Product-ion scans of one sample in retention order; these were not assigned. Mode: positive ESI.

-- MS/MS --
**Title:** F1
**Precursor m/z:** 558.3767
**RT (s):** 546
mass/charge Int.
87.0432 5
98.9818 11
124.0853 26
125.0652 5
125.0888 8
130.0815 11
157.1274 5
159.1203 8
165.0922 18
166.0927 5
171.1370 6
190.9025 6
199.1745 6
224.2378 6
227.2015 8
237.9381 6
256.2303 7
264.0541 8
268.2747 6
300.1775 7
358.2752 5
371.2199 5
513.9517 5
555.4168 9
555.4608 5
555.8823 11
556.4429 10
558.3713 100

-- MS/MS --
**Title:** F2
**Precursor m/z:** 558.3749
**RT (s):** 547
mass/charge Int.
124.0857 35
125.0759 10
126.0641 5
129.0725 7
133.1005 7
144.1057 5
161.1334 5
165.0934 24
175.0754 6
190.8971 5
203.1295 10
204.0885 5
218.1704 7
225.0416 5
322.0888 6
342.7739 7
357.2748 10
358.2750 5
367.3493 5
414.4096 7
429.3771 6
476.3160 5
496.3727 8
515.3295 13
552.7860 9
555.4389 10
556.5246 6
558.3746 100

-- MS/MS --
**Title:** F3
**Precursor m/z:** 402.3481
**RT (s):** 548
mass/charge Int.
108.0528 5
121.0639 5
130.0569 4
136.0481 6
137.0585 13
138.0681 17
139.0597 4
149.0932 4
150.0996 3
163.0753 4
164.0756 2
165.0763 5
177.0901 33
178.0893 4
180.1106 4
191.1082 7
202.1422 3
245.2273 4
271.1254 5
360.3016 3
400.1822 3
400.2710 5
400.3062 3
402.3482 100

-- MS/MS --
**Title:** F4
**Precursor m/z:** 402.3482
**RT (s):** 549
mass/charge Int.
89.0607 2
121.0978 2
123.0460 4
136.0525 11
137.0346 2
137.0596 26
138.0658 17
141.0631 2
147.0890 2
148.0509 2
149.0576 4
150.0674 5
151.0760 4
153.0748 2
163.0728 2
177.0907 38
177.1225 2
178.0931 4
191.1157 2
192.1130 5
204.9465 2
267.9392 2
334.8881 2
365.3198 3
381.9298 2
400.2827 5
400.3690 2
402.3488 100

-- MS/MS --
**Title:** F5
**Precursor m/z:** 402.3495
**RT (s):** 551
mass/charge Int.
97.0984 1
121.0628 1
123.0429 1
136.0518 9
137.0590 23
138.0662 10
139.0705 1
149.0944 1
150.0660 6
150.0995 1
151.0767 1
159.0811 2
163.0500 1
163.0751 4
177.0913 15
178.0956 2
191.1036 3
192.1109 1
193.1226 1
205.1226 1
206.1290 1
261.1870 1
359.2957 1
373.3074 1
385.0159 1
400.2605 1
400.3191 1
402.3485 100

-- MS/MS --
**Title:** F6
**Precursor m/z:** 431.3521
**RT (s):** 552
mass/charge Int.
95.0902 9
98.9846 64
109.0997 7
111.1126 5
116.9939 7
137.0957 6
151.0762 12
163.1099 8
165.0552 11
165.0904 48
167.0681 21
174.9145 5
175.1109 6
177.0901 11
179.0708 11
187.1105 4
191.1047 4
193.0825 6
202.1026 4
203.1090 7
207.0996 7
267.1698 4
402.3400 5
403.3625 5
413.3445 10
429.2913 12
429.3732 49
431.3539 100

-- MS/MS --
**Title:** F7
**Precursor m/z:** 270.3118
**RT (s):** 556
mass/charge Int.
124.1055 6
139.0661 7
148.0787 5
196.0723 4
251.2063 10
270.3152 100

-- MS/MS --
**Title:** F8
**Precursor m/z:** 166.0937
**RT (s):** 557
mass/charge Int.
84.0431 6
93.0692 2
105.0410 2
124.0473 3
124.0872 46
125.0697 5
125.0877 2
138.0544 17
139.0607 3
147.0906 3
148.0893 3
166.0954 100

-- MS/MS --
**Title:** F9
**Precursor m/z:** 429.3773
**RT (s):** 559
mass/charge Int.
95.0851 3
109.0999 3
121.0708 3
137.0554 4
149.0953 9
163.1123 12
164.0842 7
165.0561 3
165.0900 65
166.0971 9
167.0675 16
177.0896 15
179.1043 4
181.0830 3
189.0936 4
191.1064 11
203.1461 6
205.1231 8
207.0972 5
219.1425 5
279.1626 3
311.2934 3
345.2751 3
360.2699 3
413.3367 4
427.3054 15
427.3443 6
429.3734 100

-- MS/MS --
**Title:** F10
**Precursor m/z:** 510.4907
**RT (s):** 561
mass/charge Int.
148.0718 8
171.1289 10
177.0855 8
177.1087 8
236.2353 44
237.2421 9
238.9601 8
250.2539 8
252.2656 10
254.2452 7
256.2631 7
264.2661 73
265.2735 7
270.2770 10
282.2778 26
292.3034 8
349.1641 7
455.1303 10
465.3565 8
474.4590 30
492.4805 100
493.4867 34
494.4752 12
495.4968 16
508.2657 8
508.4136 14
508.5009 9
508.5732 11

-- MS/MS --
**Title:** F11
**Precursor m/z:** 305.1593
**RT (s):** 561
mass/charge Int.
142.9577 8
180.1131 6
236.0087 10
303.1053 6
303.1424 11
305.1605 100

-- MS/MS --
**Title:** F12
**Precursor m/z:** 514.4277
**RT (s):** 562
mass/charge Int.
83.0658 10
107.0835 5
127.0733 6
143.0313 5
151.0767 9
181.9476 8
186.1284 7
188.0872 5
192.0831 6
199.0155 7
252.2762 12
256.2607 14
261.2585 5
266.2856 9
270.2784 11
283.2562 8
288.9761 6
292.2945 6
329.3101 6
452.9533 7
471.3389 8
494.4949 9
495.4978 12
511.4380 5
511.5053 6
512.4394 8
512.5121 12
514.4255 100

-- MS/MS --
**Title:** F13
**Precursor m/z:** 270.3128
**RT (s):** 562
mass/charge Int.
135.0860 5
149.0745 8
166.0596 8
224.1467 6
227.0772 6
254.8004 8
270.3167 100

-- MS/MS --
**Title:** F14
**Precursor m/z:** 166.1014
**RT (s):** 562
mass/charge Int.
83.0623 4
84.0471 4
85.0418 5
93.0405 5
94.0646 4
123.0916 7
124.0656 5
124.0875 100
125.0697 21
125.0925 13
132.9484 5
138.0563 51
139.0600 10
148.0820 4
149.0677 4
150.0660 6

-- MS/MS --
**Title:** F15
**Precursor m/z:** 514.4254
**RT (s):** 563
mass/charge Int.
84.0446 9
157.0986 7
162.0849 8
168.9216 9
204.1071 8
211.9817 9
223.0006 7
237.1002 7
238.2460 6
257.2654 6
262.2520 9
270.2849 15
284.2576 7
288.2372 7
323.3252 11
387.2435 9
401.2883 6
431.3354 8
471.2361 8
471.3392 18
476.8852 10
494.5011 12
495.5094 7
496.4805 6
497.3943 8
511.4066 14
512.4999 17
514.4277 100

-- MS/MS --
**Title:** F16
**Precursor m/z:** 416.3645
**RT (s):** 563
mass/charge Int.
76.0379 5
81.0709 3
89.0584 4
119.0882 8
120.0738 4
122.0722 4
123.0817 5
129.0712 3
133.1140 5
135.0822 3
138.0667 8
150.0661 9
151.0745 100
152.0788 26
153.0665 3
158.0770 7
164.0949 6
173.0973 6
176.0810 3
191.1086 12
193.1069 4
205.1214 8
280.2851 5
341.2892 3
359.2991 3
387.3335 5
414.3137 8
416.3649 98

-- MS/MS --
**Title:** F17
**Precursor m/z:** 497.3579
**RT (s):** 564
mass/charge Int.
87.0456 5
98.9828 34
116.9958 6
133.0247 40
141.9348 10
171.1377 7
173.0140 6
187.0405 6
188.0458 11
205.0456 8
268.1673 6
284.3002 5
289.1501 6
314.2540 7
325.1038 4
364.2104 5
435.3574 8
453.3374 28
454.3354 20
457.3315 8
458.4744 7
494.5105 5
494.5720 22
495.2640 7
495.3944 10
495.5733 10
495.8346 5
497.3601 100

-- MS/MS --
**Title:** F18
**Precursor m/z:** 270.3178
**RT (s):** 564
mass/charge Int.
99.1150 5
139.1454 5
140.0546 5
148.0887 4
149.1314 5
186.1065 3
230.1377 3
246.1689 4
270.3141 100

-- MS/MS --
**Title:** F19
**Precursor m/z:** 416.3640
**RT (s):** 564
mass/charge Int.
104.9811 3
111.1178 3
119.0834 2
122.1020 3
123.0811 4
135.0785 2
137.0585 2
150.0671 15
151.0748 100
152.0801 14
159.1235 3
164.0836 6
168.8240 3
175.0810 2
176.0856 2
177.0678 3
177.0880 4
191.1066 22
192.1048 5
203.1819 2
205.1204 5
206.1290 2
289.2228 2
373.3325 3
397.3450 2
414.3885 2
416.3662 95

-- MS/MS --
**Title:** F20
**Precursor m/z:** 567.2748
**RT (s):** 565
mass/charge Int.
106.0053 6
173.0597 7
228.1245 8
238.2546 6
264.2663 12
282.2788 35
283.2964 13
284.2711 7
299.3076 10
309.3255 35
310.3158 60
311.3137 7
430.1099 9
438.3466 100
439.3235 9
439.3598 19
497.3579 13
511.0234 8
531.1693 8
532.5188 7
536.1631 6
550.5320 7
551.5236 7
562.5551 9
564.3845 29
565.2881 10
565.5623 48
567.2791 23

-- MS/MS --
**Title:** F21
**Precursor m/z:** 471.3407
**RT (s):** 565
mass/charge Int.
80.9479 4
80.9681 5
83.0531 4
104.9927 3
119.0118 5
123.1200 3
150.0931 5
165.0888 4
175.1484 7
188.1341 3
191.1106 4
320.2943 5
339.2288 4
369.2202 4
411.3216 8
463.8512 3
468.2741 6
468.3778 6
468.4199 7
468.8076 11
469.1715 3
469.3266 8
469.4125 7
471.3368 100

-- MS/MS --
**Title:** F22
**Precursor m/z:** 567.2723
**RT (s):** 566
mass/charge Int.
89.0563 5
165.0877 6
180.1138 7
188.1144 6
262.1949 5
264.2675 18
279.2515 5
281.2944 8
282.2792 62
283.2585 15
299.3016 8
309.3228 13
310.3094 51
310.3398 12
311.1154 5
311.3157 13
327.3389 23
329.1872 7
349.2397 7
435.3410 6
438.3476 100
439.3534 25
505.2924 6
550.5236 7
551.5439 8
564.5025 10
565.5010 9
565.5564 18

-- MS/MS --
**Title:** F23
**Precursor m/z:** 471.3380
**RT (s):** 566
mass/charge Int.
104.9890 7
105.9942 3
111.1160 2
117.0816 3
120.0731 3
146.9381 3
175.0772 2
177.0924 4
182.1104 2
187.0366 3
264.1241 3
377.2146 4
403.1458 3
411.3246 3
424.3628 3
428.3622 4
455.4067 2
467.9731 2
468.3431 2
469.2317 2
469.2971 4
469.3243 4
469.3768 2
469.4208 5
471.3405 100

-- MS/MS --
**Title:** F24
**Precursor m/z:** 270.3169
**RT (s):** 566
mass/charge Int.
169.0497 5
176.0443 5
195.0803 8
230.1305 7
231.1243 4
268.2531 3
270.3152 100

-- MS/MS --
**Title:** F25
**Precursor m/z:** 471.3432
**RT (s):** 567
mass/charge Int.
87.0428 4
104.9933 11
119.0054 2
186.0976 2
187.0399 3
278.0233 3
352.3187 2
353.1144 2
439.3237 2
453.2087 3
453.3485 2
468.3875 3
468.4319 3
469.3636 7
469.4218 3
469.5518 2
471.3386 100

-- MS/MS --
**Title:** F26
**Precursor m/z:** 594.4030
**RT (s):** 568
mass/charge Int.
81.0708 5
87.0437 11
98.0612 5
163.1143 6
165.0921 37
166.0944 10
179.0943 6
200.1031 6
204.1066 5
217.1191 5
222.1435 6
229.1664 7
236.1582 7
283.2695 7
297.3105 5
310.3160 19
327.3575 11
344.7367 14
390.1185 8
396.3484 9
429.3837 12
491.3402 6
535.4780 6
589.4476 8
591.3848 9
591.4836 8
592.3943 17
594.4047 100

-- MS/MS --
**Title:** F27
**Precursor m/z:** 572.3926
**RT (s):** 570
mass/charge Int.
82.0518 7
87.0458 10
101.0705 9
133.0847 8
156.0566 7
157.1212 7
251.1669 9
283.1772 7
283.2639 7
285.3021 8
301.1610 7
306.1723 7
338.1317 8
369.3515 7
371.2320 11
372.2348 7
429.3765 7
430.3858 7
470.5541 8
500.8527 9
513.5040 7
527.3609 7
555.4722 7
569.3152 11
570.4030 16
570.4453 15
570.5794 7
572.3903 100

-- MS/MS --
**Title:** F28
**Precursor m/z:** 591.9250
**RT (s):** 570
mass/charge Int.
95.0830 41
122.1044 41
134.9899 43
162.9062 59
165.0952 69
175.1295 57
178.1189 53
203.1058 35
227.1243 40
228.2067 41
252.2802 47
256.2255 34
275.9640 46
283.2692 35
284.2646 65
310.3116 60
327.3337 49
355.0717 43
453.3448 49
485.3515 38
535.2204 53
588.3879 46
588.5624 44
588.8992 75
589.3905 38
589.5571 100
590.2932 43
590.3693 69

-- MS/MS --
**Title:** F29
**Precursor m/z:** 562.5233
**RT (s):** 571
mass/charge Int.
88.0412 11
133.1032 11
134.0314 10
165.0869 9
183.0455 9
226.9285 8
257.2413 11
264.2700 100
280.2630 10
282.2836 46
283.2837 15
297.0556 9
309.3215 14
310.3075 35
318.9621 11
430.3852 11
441.0218 11
458.2767 12
461.2356 9
482.9895 9
515.3445 23
544.5089 44
545.4932 13
558.5214 15
559.3798 81
559.5123 54
560.4044 21
560.5195 46

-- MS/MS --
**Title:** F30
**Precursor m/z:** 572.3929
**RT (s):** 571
mass/charge Int.
83.0841 5
87.0444 5
89.0574 6
124.0868 5
133.0824 6
137.0702 6
144.0421 4
164.1015 4
165.0903 5
168.0399 6
177.1217 6
179.1763 4
193.1315 6
206.1373 6
212.0381 5
227.2039 10
255.2303 7
256.2622 4
281.2411 4
283.2642 4
337.2310 6
430.3956 7
437.4160 4
468.3221 4
569.4811 8
570.5512 9
570.7169 5
572.3933 100

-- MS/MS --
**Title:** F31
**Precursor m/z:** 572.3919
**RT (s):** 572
mass/charge Int.
85.1001 4
99.0785 5
116.0607 4
125.9819 5
131.0733 6
133.0840 4
135.0790 4
158.1260 4
165.0896 5
189.1145 5
216.1340 4
245.0503 5
281.2990 5
284.2885 4
411.2645 4
458.2849 8
511.2729 7
551.5137 4
553.4233 4
553.5372 7
554.5108 4
568.3492 5
569.3319 6
569.4159 5
570.3452 9
570.4160 16
570.5459 5
572.3929 100

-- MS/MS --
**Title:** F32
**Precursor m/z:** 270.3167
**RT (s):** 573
mass/charge Int.
85.1025 5
101.0614 4
127.1475 3
156.0116 4
161.0980 3
172.0908 3
188.9149 3
201.1004 3
226.2508 4
231.1161 5
252.1956 3
268.2655 4
270.3170 100

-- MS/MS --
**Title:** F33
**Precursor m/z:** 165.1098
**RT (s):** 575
mass/charge Int.
83.0567 8
94.0612 9
121.0760 16
124.0870 100
125.0846 21
138.0263 14
138.0563 29
148.0894 31

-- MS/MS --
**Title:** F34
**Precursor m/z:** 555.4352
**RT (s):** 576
mass/charge Int.
87.0434 24
89.0580 14
95.0901 11
130.0880 9
147.0444 10
151.0737 7
165.0927 7
203.1263 8
219.0688 8
273.2648 7
274.2484 8
279.2292 9
282.2834 12
283.2599 8
330.2599 15
408.9053 10
431.3923 11
439.1968 8
445.1461 14
485.3467 14
519.4976 10
527.3995 8
536.5479 10
537.5219 17
552.4209 11
552.5385 14
553.3428 19
555.4388 100

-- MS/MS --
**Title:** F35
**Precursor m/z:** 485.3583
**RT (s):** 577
mass/charge Int.
88.0482 10
101.0696 11
123.0804 5
133.0233 14
147.0382 5
148.0368 8
157.1213 6
165.0882 5
183.1698 8
220.1882 5
229.1860 7
241.2070 6
247.1284 7
265.2513 7
276.2011 8
316.9833 9
375.1445 6
383.2740 7
437.3285 5
466.3677 7
482.3593 5
482.5588 6
483.2353 5
483.3428 10
483.4214 5
483.5032 10
485.3529 100

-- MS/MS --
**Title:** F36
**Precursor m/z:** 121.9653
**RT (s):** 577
mass/charge Int.
98.9504 5
121.9647 100

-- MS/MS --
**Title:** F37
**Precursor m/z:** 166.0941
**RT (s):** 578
mass/charge Int.
83.0621 2
84.0451 3
100.1325 3
119.0496 3
123.0953 2
124.0620 2
124.0868 65
125.0692 4
125.0903 5
138.0561 22
148.0892 11
166.0959 100

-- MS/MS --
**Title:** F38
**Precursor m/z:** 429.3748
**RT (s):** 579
mass/charge Int.
85.1030 4
113.1398 3
119.0824 5
130.0904 3
135.0824 8
149.0937 6
163.0751 4
164.0769 3
165.0528 4
165.0912 75
166.0954 10
167.0692 4
174.1033 4
177.0881 10
179.1121 5
187.1041 4
191.1100 4
192.1081 6
201.1275 4
203.1063 6
205.1226 11
219.1357 5
303.2269 4
311.2947 3
345.2842 4
401.3441 6
427.2998 31
429.3719 100

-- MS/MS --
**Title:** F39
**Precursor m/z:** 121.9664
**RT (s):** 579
mass/charge Int.
121.9656 100
122.0955 15

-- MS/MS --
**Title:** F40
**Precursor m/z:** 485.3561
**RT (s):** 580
mass/charge Int.
85.0292 2
104.9908 2
111.1134 3
119.0067 15
133.0858 4
137.0146 3
141.1696 5
177.1086 4
183.1679 3
242.2065 2
247.2483 4
265.2512 10
284.2708 3
297.2256 4
313.2765 4
339.1032 5
380.8085 2
389.3409 2
425.3653 2
441.4243 3
442.4416 3
445.2402 3
453.8618 3
465.3791 3
482.3967 3
483.3331 5
483.4124 3
485.3560 100

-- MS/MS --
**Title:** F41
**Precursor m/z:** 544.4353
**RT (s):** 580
mass/charge Int.
103.0365 3
163.0765 2
166.0909 2
178.0867 3
180.0739 3
189.0760 5
196.0988 3
199.1084 2
205.1227 9
217.1117 6
219.1824 3
232.1360 5
243.2744 3
265.1238 4
278.1407 6
280.1390 4
311.2931 2
403.3574 3
439.3543 3
443.3694 3
485.3484 12
486.3638 5
498.4217 3
499.4306 7
526.3491 3
541.3613 3
542.3855 4
544.4386 100

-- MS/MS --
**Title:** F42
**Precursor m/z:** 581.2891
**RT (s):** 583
mass/charge Int.
99.0787 5
157.1218 4
166.1086 8
201.1628 6
205.1259 6
212.2389 6
287.1837 4
291.1600 5
295.3075 4
298.2816 4
324.2878 6
336.7217 9
342.0382 5
411.3829 8
452.2600 6
452.3593 100
452.9927 5
453.2586 7
453.3649 30
495.8295 6
527.3491 4
578.3044 5
578.3300 7
578.4465 9
578.5187 7
579.3353 7
579.4801 7
581.2885 23

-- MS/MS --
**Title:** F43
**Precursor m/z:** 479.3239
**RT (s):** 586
mass/charge Int.
85.0272 7
85.0996 7
98.9826 30
114.0670 8
123.0485 8
124.9383 6
136.1172 7
137.1301 7
158.9723 13
167.0685 7
179.0682 6
194.1175 6
212.2423 7
215.1582 8
226.9526 8
227.2028 11
267.1700 12
285.3362 6
310.1091 6
311.1385 10
312.9663 7
431.3566 11
432.2614 6
432.3458 14
435.3661 6
477.4896 8
477.6987 8
479.3197 100

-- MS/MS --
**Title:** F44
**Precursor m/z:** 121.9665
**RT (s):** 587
mass/charge Int.
82.0641 2
83.0595 3
100.9501 2
121.9654 100

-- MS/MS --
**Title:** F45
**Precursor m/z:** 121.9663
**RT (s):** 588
mass/charge Int.
81.0693 3
121.9654 100

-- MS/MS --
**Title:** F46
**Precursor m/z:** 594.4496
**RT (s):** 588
mass/charge Int.
137.0953 3
165.0906 100
166.0948 14
205.1239 5
206.1236 2
429.3698 11
430.3768 4
591.4750 3
592.4402 8

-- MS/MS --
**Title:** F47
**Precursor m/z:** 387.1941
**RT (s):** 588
mass/charge Int.
100.0051 39
203.0857 19
250.1770 24
318.9948 22
327.1953 27
339.3604 32
341.1964 33
342.1968 29
342.7845 23
345.2020 26
371.2059 17
372.9519 18
385.2115 30
385.2554 100

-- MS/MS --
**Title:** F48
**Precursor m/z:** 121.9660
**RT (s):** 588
mass/charge Int.
78.0313 2
121.9649 100

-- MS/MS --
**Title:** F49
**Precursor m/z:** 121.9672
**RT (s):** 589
mass/charge Int.
80.9379 3
103.9538 3
121.9652 100

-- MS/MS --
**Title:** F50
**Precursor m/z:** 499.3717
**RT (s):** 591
mass/charge Int.
87.0457 16
133.0211 27
138.9745 8
145.0965 6
147.0390 23
175.1465 7
201.1645 5
204.1279 5
208.9161 7
216.9274 6
226.8987 8
228.9279 8
245.0386 7
293.0485 6
353.4090 6
365.1863 5
368.9818 7
371.1709 7
407.7970 8
432.3506 8
457.2368 6
457.2786 10
457.3575 12
484.9916 5
496.5280 8
496.8637 7
497.3347 16
499.3699 100

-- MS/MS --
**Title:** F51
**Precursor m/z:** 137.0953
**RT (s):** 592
mass/charge Int.
81.0568 7
81.0706 6
87.9728 4
93.0633 6
95.0596 6
98.0630 12
109.0993 6
110.0841 4
119.0549 7
122.0714 17
137.0960 100

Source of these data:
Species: Homo sapiens
Mass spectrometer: maXis impact HD
Preparation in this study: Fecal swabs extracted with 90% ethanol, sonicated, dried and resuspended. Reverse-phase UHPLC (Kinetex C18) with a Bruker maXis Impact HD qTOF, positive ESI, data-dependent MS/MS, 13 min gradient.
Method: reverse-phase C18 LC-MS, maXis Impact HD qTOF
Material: stool (fecal swab)
Extract: 90% ethanol-water
Title: American Gut Phase 1 - Metabolomics
